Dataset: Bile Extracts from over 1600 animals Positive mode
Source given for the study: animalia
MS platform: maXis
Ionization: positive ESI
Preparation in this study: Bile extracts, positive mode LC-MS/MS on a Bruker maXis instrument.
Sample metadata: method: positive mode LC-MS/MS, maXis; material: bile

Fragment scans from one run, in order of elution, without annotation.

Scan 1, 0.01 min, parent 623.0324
MZ = 540.0057,623.0322,477.9896,558.0164,475.9955,393.9687,455.9866,415.9715,413.9748,331.9514,541.0051,351.9596,289.9432,457.9817,287.9484,353.9544,333.9497,329.9583
I = 100,88,40,30,26,25,24,15,14,14,11,10,8,7,6,5,5,5

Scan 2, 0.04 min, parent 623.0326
MZ = 540.0062,623.0317,477.9883,558.0174,475.9914,393.9670,455.9852,413.9765,415.9750,331.9524,541.0053,351.9618,289.9446,457.9850,353.9493,395.9651,290.9283,269.9347
I = 100,91,37,32,23,22,22,16,14,13,11,10,8,7,6,5,5,5

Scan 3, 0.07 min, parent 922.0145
MZ = 922.0122,301.1396,644.0192,622.0213,789.9960,749.9984,557.9765
I = 100,12,2,2,2,2,2

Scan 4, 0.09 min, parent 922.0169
MZ = 922.0190,301.1334,790.0290,677.9846,678.9902,550.8820
I = 100,5,3,3,2,2

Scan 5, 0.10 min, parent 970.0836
MZ = 349.0583,643.9990,350.0580,351.0629,645.0154
I = 100,19,12,6,5

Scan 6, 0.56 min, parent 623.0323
MZ = 540.0062,623.0320,477.9882,558.0162,393.9718,475.9938,455.9856,413.9760,415.9686,331.9541,541.0080,351.9605,289.9420,457.9802,269.9376,478.9822,290.9281,353.9566
I = 100,93,39,32,28,24,21,17,14,13,13,8,8,6,6,6,5,5

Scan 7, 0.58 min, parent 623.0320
MZ = 623.0314,540.0046,477.9920,558.0177,475.9934,393.9695,455.9865,415.9734,413.9773,541.0076,331.9534,351.9600,289.9458,457.9875,269.9368,291.9391,373.9637,395.9657
I = 100,99,43,41,25,25,21,17,15,13,12,10,9,7,6,6,6,5

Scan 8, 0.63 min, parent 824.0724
MZ = 203.0538,644.0143,204.0565,199.0895,205.0442,645.0239,593.0529,621.9955,205.0708
I = 100,22,11,6,5,5,5,5,5

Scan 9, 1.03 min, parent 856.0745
MZ = 235.0567,644.0174,236.0582,643.9691,645.0103,235.0008,237.0679
I = 100,18,11,8,8,4,4

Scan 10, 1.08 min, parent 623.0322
MZ = 540.0063,623.0309,477.9887,558.0164,475.9911,393.9672,455.9872,415.9692,413.9748,331.9523,541.0056,351.9593,289.9419,457.9777,353.9524,287.9441,125.9916,333.9439
I = 100,92,40,36,22,22,18,13,12,12,11,9,8,6,6,5,5,5

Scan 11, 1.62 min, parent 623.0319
MZ = 540.0059,623.0316,477.9884,558.0193,475.9946,455.9874,393.9686,413.9737,415.9696,331.9533,541.0114,457.9858,289.9414,351.9569,353.9566,478.9868,287.9488,269.9405
I = 100,86,42,31,26,23,21,15,15,14,12,8,8,7,6,6,5,5

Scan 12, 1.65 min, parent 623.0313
MZ = 623.0315,540.0040,477.9900,558.0161,475.9933,393.9680,455.9855,413.9781,415.9738,331.9503,541.0067,351.9592,289.9448,457.9830,478.9908,291.9393,287.9435,353.9600
I = 100,99,45,40,28,26,24,18,16,14,12,9,9,7,7,6,6,5

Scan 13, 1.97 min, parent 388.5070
MZ = 327.0769,328.0770,153.0706,233.0315,251.0519,229.0981,149.0205,235.0559,169.0630,233.0822,278.8261,201.9271,382.9250
I = 100,32,19,15,10,8,7,7,5,5,5,5,5

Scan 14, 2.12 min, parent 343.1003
MZ = 327.0752,251.0442,233.0389,153.0704,152.0600,181.0486,229.0994,229.0808,151.0424,153.0524,247.0511,328.0412,327.0315,111.0466,272.0652,328.0943,220.9708,171.0703
I = 100,38,28,27,17,16,12,12,9,9,7,7,6,6,6,6,6,6

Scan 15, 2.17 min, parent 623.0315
MZ = 540.0055,623.0325,477.9896,558.0159,475.9923,393.9709,455.9861,413.9778,331.9533,415.9709,541.0070,351.9577,289.9439,457.9815,478.9868,287.9498,395.9668,559.0174
I = 100,90,39,32,27,23,22,14,13,12,11,11,9,6,6,5,5,5

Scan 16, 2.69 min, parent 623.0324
MZ = 540.0042,623.0320,477.9898,558.0156,475.9930,393.9711,455.9865,413.9749,415.9739,331.9521,541.0069,289.9412,351.9590,373.9631,457.9825,125.9917,395.9635,291.9423
I = 100,77,35,30,25,24,21,14,14,13,11,8,8,7,7,6,5,5

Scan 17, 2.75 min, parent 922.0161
MZ = 922.0168,301.0709,301.1406,302.1365,677.9472,301.1675,488.1188
I = 100,13,6,5,4,3,3

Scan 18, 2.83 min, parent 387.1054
MZ = 327.0774,328.0722,251.0547,233.0311,153.0724,385.2129,149.0977,287.0902,181.0456,213.0368,191.0244,175.0173,155.0479,167.0707,324.1483,100.9429,193.0055,290.1039
I = 100,24,19,15,11,9,8,8,7,6,6,6,5,5,5,5,5,5

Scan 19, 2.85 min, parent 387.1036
MZ = 327.0765,328.0901,233.0285,251.0524,153.0675,181.0506,228.0756,326.9967,169.0684,326.9698,154.0781,353.0219,269.0768,234.0402,171.0818,121.0655,304.0848,330.0449
I = 100,24,13,13,11,10,10,10,9,9,9,8,7,6,6,6,6,6

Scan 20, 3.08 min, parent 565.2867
MZ = 565.2838,233.0790,167.0789,563.1148,255.0160,365.0849,323.1556,323.1033,111.0446,239.1261,181.0951,305.1769,151.1173,205.0465,321.1311,406.0470,320.1120,435.9236
I = 100,10,8,6,6,6,5,5,5,5,4,4,4,4,4,4,4,4

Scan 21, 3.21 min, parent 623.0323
MZ = 540.0048,623.0303,477.9877,558.0185,455.9865,475.9911,393.9706,413.9755,415.9709,331.9510,541.0101,351.9579,289.9421,457.9846,290.9277,125.9926,287.9468,395.9665
I = 100,88,45,37,25,24,24,18,16,12,11,8,7,5,5,5,5,5

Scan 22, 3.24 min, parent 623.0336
MZ = 540.0067,623.0331,558.0150,477.9882,475.9945,393.9711,455.9870,413.9740,415.9738,331.9534,351.9617,541.0101,289.9403,457.9821,290.9286,352.9454,353.9561,395.9689
I = 100,86,36,34,23,23,20,17,15,12,10,10,8,7,6,6,5,5

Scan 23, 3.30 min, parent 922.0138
MZ = 922.0186,301.1355,533.1389,245.0699,556.6309,195.0968,302.1441,353.1985,428.1597,790.0203,583.2377,473.1422,565.9378,513.0803,175.9971,335.0555,151.0688
I = 100,5,3,3,3,3,3,3,3,3,3,3,3,3,2,2,2

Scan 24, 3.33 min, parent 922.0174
MZ = 922.0129,301.0863,319.0991,623.1957,399.1388,263.0732,245.0656,320.0854,623.1552,286.1425,677.9731,223.0719,680.6251,787.2804,658.1323,205.0455,383.2235,451.2079
I = 100,7,7,5,4,4,3,3,3,3,3,3,3,3,3,3,3,3

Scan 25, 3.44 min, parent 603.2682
MZ = 263.0792,415.1614,245.0682,416.1653,264.0836,227.0578,281.0908,417.1646,433.1734,286.0945,246.0723
I = 100,84,26,15,8,8,7,3,3,3,2

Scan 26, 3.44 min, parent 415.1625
MZ = 263.0788,245.0683,227.0585,264.0775,246.0717,415.1654,189.0451,209.0510,281.0928,228.0668,286.0958,173.0587,247.0804,145.0668,245.0073,233.0741
I = 100,62,19,7,7,4,4,4,3,2,2,2,2,2,2,2

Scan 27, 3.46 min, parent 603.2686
MZ = 263.0792,415.1600,245.0695,227.0607,264.0840,416.1640,281.0887,286.0907,263.0049,181.0509,433.1765,246.0759,265.0820,415.0500
I = 100,59,24,13,11,9,5,4,4,4,3,3,2,2

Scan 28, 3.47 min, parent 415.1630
MZ = 263.0780,245.0677,227.0536,246.0707,264.0840,189.0397,173.0509,282.1074,250.0801,247.0644,281.0792,190.0549,209.0494,327.0797,145.0621,193.1235,151.0444,291.0563
I = 100,93,20,14,10,10,9,6,6,6,6,5,5,5,5,5,5,5

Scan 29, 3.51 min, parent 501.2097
MZ = 501.2139,283.1647,99.0398,285.0914,155.0638,499.1798,314.0831,174.0992,194.0724,397.2014,195.1198,153.1296,256.2526,277.0521
I = 100,6,5,5,5,5,5,5,4,4,4,4,4,4

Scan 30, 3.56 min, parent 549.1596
MZ = 549.1595,223.0949,181.0473,220.0287,335.2324,207.0624,307.1160,209.0414,519.1178,285.1346,335.1624,192.0273,206.0557,137.0649,307.1551,365.0868,221.0525,365.0609
I = 100,13,10,10,9,7,6,6,6,6,6,6,5,4,4,4,4,4

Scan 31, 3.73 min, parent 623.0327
MZ = 540.0075,623.0320,477.9908,558.0178,475.9936,393.9699,455.9898,331.9506,413.9778,415.9705,541.0091,351.9586,457.9844,353.9569,289.9454,291.9415,395.9676,290.9266
I = 100,98,39,28,25,24,18,15,15,14,13,12,8,7,7,6,6,5

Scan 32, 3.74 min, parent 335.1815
MZ = 335.1819,181.0511,181.0125,202.1021,165.0925,97.0596,138.0407,151.0807,195.0257,317.1721,171.1147,133.0631,137.0619,233.1179,237.1222,237.1052,219.0681,127.0394
I = 100,78,10,7,6,6,6,6,6,6,6,6,6,6,6,5,5,5

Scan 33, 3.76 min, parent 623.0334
MZ = 540.0056,623.0307,477.9886,558.0158,475.9916,393.9709,455.9831,413.9770,415.9756,351.9578,331.9517,541.0057,289.9441,291.9390,478.9787,269.9332,125.9921,395.9686
I = 100,85,40,34,27,24,20,14,12,10,10,10,8,6,6,5,5,5

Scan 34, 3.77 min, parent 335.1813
MZ = 335.1812,241.0960,181.0464,242.1000,333.1582,229.1024,212.1024,138.0319,181.0131,302.2290,172.0133,195.0273,125.0685,170.0739,227.0580,229.1374,273.0417,318.2097
I = 100,24,19,14,13,12,7,7,7,6,6,6,6,6,5,5,5,5

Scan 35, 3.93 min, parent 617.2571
MZ = 540.0167,617.2599,331.9549,413.9662,477.9833,539.9563,455.9943,290.9205,558.0035,457.9841,206.0967,475.9861,287.9426,336.1839,351.2177,293.1311,349.9725,393.9706
I = 100,88,35,31,30,24,22,20,19,17,14,14,13,13,13,13,13,12

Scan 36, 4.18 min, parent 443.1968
MZ = 277.0952,259.0838,245.0688,241.0769,278.0980,443.1924,279.0999,260.0930,300.1089,189.0468,227.0563,225.1104,246.0791,268.0931
I = 100,30,20,12,11,4,4,4,4,4,3,3,2,2

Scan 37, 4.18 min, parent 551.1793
MZ = 225.1077,349.0585,226.1119,350.0598,349.1941,347.1761,181.0480,277.0971,549.2653,367.0627,351.0745,259.0778,457.2052,535.2863,350.2121,199.0665,201.0559,213.0982
I = 100,53,13,12,11,9,8,8,8,7,7,6,5,5,5,5,5,4

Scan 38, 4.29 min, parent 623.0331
MZ = 540.0058,623.0322,477.9882,558.0178,393.9690,475.9940,455.9866,415.9685,413.9755,541.0125,331.9508,351.9588,289.9440,457.9821,353.9560,291.9388,287.9476,269.9368
I = 100,98,36,28,22,21,18,14,13,13,10,7,7,6,5,5,5,4

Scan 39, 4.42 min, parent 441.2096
MZ = 441.2049,439.2225,439.1841,187.1485,213.1288,305.1307,229.0726,209.1411,323.1456,107.0902,189.0354,303.1592,97.0939,164.0675,169.1003,201.0164,281.8770,309.1292
I = 100,18,10,9,7,7,7,7,7,6,6,6,6,5,5,5,5,5

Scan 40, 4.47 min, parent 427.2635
MZ = 427.2642,425.2151,203.1195,425.2480,211.0907,123.0812,425.1810,247.1726,109.1041,265.1829,313.1310,149.0652,95.0489,163.1161,191.1174,387.1774,160.0824,157.0880
I = 100,14,11,10,9,9,9,9,8,8,8,8,8,8,8,8,7,7

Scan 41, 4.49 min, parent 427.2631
MZ = 427.2623,425.2413,181.0845,425.1894,299.1332,209.1057,228.0515,331.2206,147.1125,245.1077,167.0294,219.0961,323.2289,249.0441,201.9610,275.0737,211.1065,308.2022
I = 100,13,7,5,4,4,3,3,3,3,3,3,3,3,3,3,3,3

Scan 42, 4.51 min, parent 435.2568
MZ = 433.2587,433.2254,417.2899,417.2549,373.2017,417.1781,419.2206,418.2639,189.0936,317.0783,283.0025,101.0519,264.0823,322.1679,180.9345,161.1024,353.1431
I = 100,75,32,31,29,29,27,25,23,23,22,21,21,21,21,20,20

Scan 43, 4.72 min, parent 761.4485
MZ = 464.2809,522.2819,465.2858,523.2871,486.2671,504.2658,482.2880,487.2686,505.2739,466.2770,148.0079,524.2952,505.2350,427.2541,483.2931,464.1827,486.1963,433.2189
I = 100,59,45,25,24,20,17,10,8,8,6,6,6,5,5,5,5,5

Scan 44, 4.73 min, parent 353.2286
MZ = 353.2269,351.2154,351.1412,179.0788,151.0833,223.1282,121.0640,107.0801,221.1348,183.1192,336.0360,167.0806,134.0843,243.9391,111.0473,182.0897,300.0718,239.1418
I = 100,44,8,7,7,7,6,6,6,5,5,5,5,5,5,5,4,4

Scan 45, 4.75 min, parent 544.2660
MZ = 544.2674,526.2705,140.0694,541.2589,508.2254,527.2814,538.2602,528.2639,349.2319,173.0535,246.1438,159.1110,526.2224,107.0816,161.1066,155.1125,221.1474,289.1863
I = 100,6,5,4,3,3,3,3,3,3,3,2,2,2,2,2,2,2

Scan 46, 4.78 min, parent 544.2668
MZ = 544.2673,140.0705,175.0786,167.0706,147.0848,123.0810,526.2368,524.2358,131.0873,137.0589,187.1163,541.2845,510.2180,189.0964,321.2550,135.0777,287.2066,306.1232
I = 100,6,6,5,5,5,4,4,4,3,3,3,3,3,3,3,3,3

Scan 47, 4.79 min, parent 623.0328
MZ = 540.0072,623.0342,477.9858,558.0182,393.9692,475.9911,455.9904,413.9780,415.9708,541.0050,351.9575,331.9485,289.9452,353.9568,457.9780,333.9483,373.9624,269.9355
I = 100,89,40,35,26,23,19,19,14,13,12,9,9,7,7,5,5,5

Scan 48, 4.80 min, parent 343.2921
MZ = 240.2317,327.0721,251.0447,183.1731,153.0697,241.2160,241.2465,233.0245,152.0590,328.0596,234.0400,297.1491,163.0695,244.2012,219.1460,184.1808,283.2022,197.1243
I = 100,62,16,14,13,12,9,9,8,7,6,6,5,4,4,4,4,4

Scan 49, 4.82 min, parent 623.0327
MZ = 540.0067,623.0327,477.9901,558.0153,393.9709,455.9888,475.9970,415.9758,413.9749,541.0067,331.9477,351.9534,478.9869,287.9469,353.9546,333.9460,457.9853,289.9447
I = 100,100,44,32,23,22,22,16,15,11,9,7,6,6,6,6,5,5

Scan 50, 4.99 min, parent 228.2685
MZ = 228.2678,109.1031,149.0661,181.1087,154.0025,199.0525,105.0654
I = 100,4,4,3,3,3,3

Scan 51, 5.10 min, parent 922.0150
MZ = 922.0041,472.3065,447.2334,471.0882,919.4524,149.0608,325.2222,337.0782,340.9013,275.0185,509.2439,247.1314,432.8697,528.2567,163.0674,459.2050,163.0222,305.1264
I = 100,35,6,6,6,6,6,6,5,5,5,5,5,5,5,5,5,5

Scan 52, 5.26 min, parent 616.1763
MZ = 616.1822,557.1696,558.1689,614.1758,555.1639,558.1074,614.0526,228.1157,614.3502,613.3751,522.2869,613.4561,315.1210,275.1849,245.1274,597.2957,323.2118,543.1446
I = 100,58,11,10,6,6,6,6,6,5,5,5,5,5,5,5,5,4

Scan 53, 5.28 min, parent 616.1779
MZ = 616.1749,557.1641,558.1662,614.1779,559.1700,498.1440,556.1608,319.1821,555.1622,555.1289,499.1428,544.1526,201.1341,227.1291,108.0484,179.0960,446.9622,449.3316
I = 100,76,32,7,6,5,5,4,4,4,3,3,3,3,3,3,3,3

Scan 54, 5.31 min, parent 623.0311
MZ = 540.0058,623.0339,558.0178,477.9877,475.9910,393.9705,455.9861,413.9733,415.9753,331.9540,541.0074,351.9566,289.9421,457.9881,291.9383,373.9538,290.9284,395.9631
I = 100,91,37,37,24,21,17,15,13,12,12,9,8,6,5,5,5,5

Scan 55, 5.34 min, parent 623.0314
MZ = 540.0060,623.0333,477.9856,558.0169,455.9872,393.9715,475.9937,413.9753,415.9725,541.0085,331.9528,351.9578,539.9048,289.9429,353.9572,373.9690,125.9927,371.9708
I = 100,91,39,34,20,20,19,16,16,13,11,8,8,6,6,5,5,5

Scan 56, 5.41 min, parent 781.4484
MZ = 437.1916,438.1970,367.2424,368.2490,439.1891
I = 100,28,25,7,4

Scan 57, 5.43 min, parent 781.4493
MZ = 437.1912,367.2398,438.2001,365.2261,439.1728,437.0842,438.1154,693.3862,97.1050,366.2263,459.3574,195.0557,276.0615,287.0777,137.0990,647.4601,253.1047,455.1930
I = 100,37,29,8,4,4,4,4,3,3,3,3,3,3,3,3,3,3

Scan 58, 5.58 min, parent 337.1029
MZ = 337.0999,335.2095,193.1141,125.0101,147.1285,191.0617,272.2274,222.2058,131.0034,136.0474,290.2171,129.0739
I = 100,11,7,7,6,6,6,5,5,5,5,5

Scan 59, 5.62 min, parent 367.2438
MZ = 367.2468,365.2326,109.1024,95.0908,349.2574,237.0989,105.0824,119.0831,365.1958,169.1075,111.0855
I = 100,16,11,9,8,7,6,6,5,5,5

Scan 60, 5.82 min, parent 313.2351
MZ = 187.1118,213.1262,199.1109,227.1420,188.1129,157.0667,209.1321,171.0806,147.0782,131.0847,269.1901,129.0688,147.1176,165.1290,145.0630,173.0923,95.0888,109.1028
I = 100,16,14,8,8,7,6,6,5,4,4,4,4,4,4,3,3,3

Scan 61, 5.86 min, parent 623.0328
MZ = 540.0078,623.0320,477.9890,558.0184,475.9896,393.9717,455.9850,415.9707,413.9748,541.0101,331.9495,351.9552,289.9477,287.9469,352.9460,373.9633,274.9316,292.9294
I = 100,81,37,33,27,26,17,17,15,12,11,10,10,7,6,5,5,5

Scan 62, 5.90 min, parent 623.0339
MZ = 540.0053,623.0300,477.9871,558.0166,475.9938,455.9882,393.9627,415.9711,413.9723,541.0165,331.9524,353.9549,457.9830,289.9427,329.9576,269.9301,351.9583,290.9221
I = 100,84,36,27,24,22,21,17,15,13,11,8,8,7,6,6,6,5

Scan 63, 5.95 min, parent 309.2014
MZ = 165.0915,193.1231,166.0956,205.1523,151.1075,207.1373,291.1979,263.1878,194.1236,165.1299,191.1418,109.0587,151.0822,129.0653,179.0942,245.1742,247.2033,307.2198
I = 100,62,13,8,7,7,6,6,6,5,5,4,4,4,4,4,4,4

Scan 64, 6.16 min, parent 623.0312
MZ = 540.0047,623.0318,477.9876,558.0198,475.9931,393.9694,415.9729,455.9852,541.0067,331.9513,413.9726,351.9594,291.9387,289.9437,457.9799,478.9896,353.9565,287.9489
I = 100,99,45,31,27,26,21,17,15,10,10,8,8,7,6,6,6,5

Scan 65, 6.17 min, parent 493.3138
MZ = 493.3145,184.0727,155.0673,491.3136,167.0645,171.0499,124.9990,381.1956,243.1290,215.0872,257.1833,187.1472,490.3159,165.0871,247.0809,113.0994,163.0828,147.1158
I = 100,12,4,3,3,2,2,2,2,2,2,2,2,2,2,2,1,1

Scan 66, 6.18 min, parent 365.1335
MZ = 365.1292,105.0348,104.9960,169.1268,111.0813,234.9901,146.1053,347.3433,225.0901,243.0804,349.1880,149.1299
I = 100,13,12,6,6,6,6,5,5,5,5,5

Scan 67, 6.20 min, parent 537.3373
MZ = 537.3369,535.3329,184.0696,171.0599,535.2957,331.1883,102.0593,313.2072,349.1639,516.3495,366.1434,311.1973,177.1672,212.1483,283.1873,181.0256,225.1125,357.1570
I = 100,11,7,7,6,5,5,5,5,5,5,5,4,4,4,4,4,4

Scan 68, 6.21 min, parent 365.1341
MZ = 365.1297,243.0903,271.1984,190.1698,171.0020,305.1730,119.0792,203.1114,147.0482,313.1407,179.0908,233.1131
I = 100,15,6,5,5,5,5,5,4,4,4,4

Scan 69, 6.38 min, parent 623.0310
MZ = 623.0323,540.0057,477.9883,558.0143,475.9910,393.9754,455.9840,415.9659,413.9729,457.9833,541.0030,331.9554,289.9424,351.9603,478.9841,353.9526,290.9254,287.9459
I = 100,97,43,33,25,25,21,16,13,13,12,12,10,10,7,6,6,6

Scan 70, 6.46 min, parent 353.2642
MZ = 177.0905,353.2630,191.0680,147.0807,149.0610,119.0818,351.2373,235.0980,223.1362,119.0452,161.0622,277.2148,247.0190,173.0590,99.0220,219.1947,138.1314,147.1092
I = 100,76,40,23,23,19,13,10,8,7,7,6,6,6,5,5,5,5

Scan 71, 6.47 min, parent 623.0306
MZ = 623.0355,540.0049,477.9895,558.0182,393.9706,475.9916,455.9872,415.9734,541.0106,413.9804,331.9521,351.9574,457.9812,290.9262,125.9926,333.9468,204.9709,289.9452
I = 100,97,46,30,27,24,19,18,15,14,13,10,7,6,6,6,6,6

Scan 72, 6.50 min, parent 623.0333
MZ = 540.0065,623.0325,477.9888,558.0176,393.9685,475.9942,455.9883,415.9691,331.9550,413.9770,541.0132,457.9821,319.2216,351.9585,416.9585,289.9447,125.9913,325.2332
I = 100,84,41,36,23,22,19,18,12,11,10,8,7,7,6,6,6,6

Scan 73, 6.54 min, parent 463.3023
MZ = 463.3021,294.3094,393.1960,461.2801,218.0701,171.0682,173.1229,199.0964,312.3211,295.3030,167.0709,263.1692,184.0582,98.9753,411.2132,145.1100,342.9804,315.2440
I = 100,10,4,3,3,3,3,3,3,3,3,2,2,2,2,2,2,2

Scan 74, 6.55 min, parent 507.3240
MZ = 507.3232,104.1091,184.0730,124.9985,505.3216,171.0697,319.2235,393.2601,240.1060,97.0739,505.2717,225.0820,504.3609,155.0698,461.3205,127.0718,297.2245,155.0477
I = 100,37,29,12,5,4,4,4,3,3,3,3,3,2,2,2,2,2
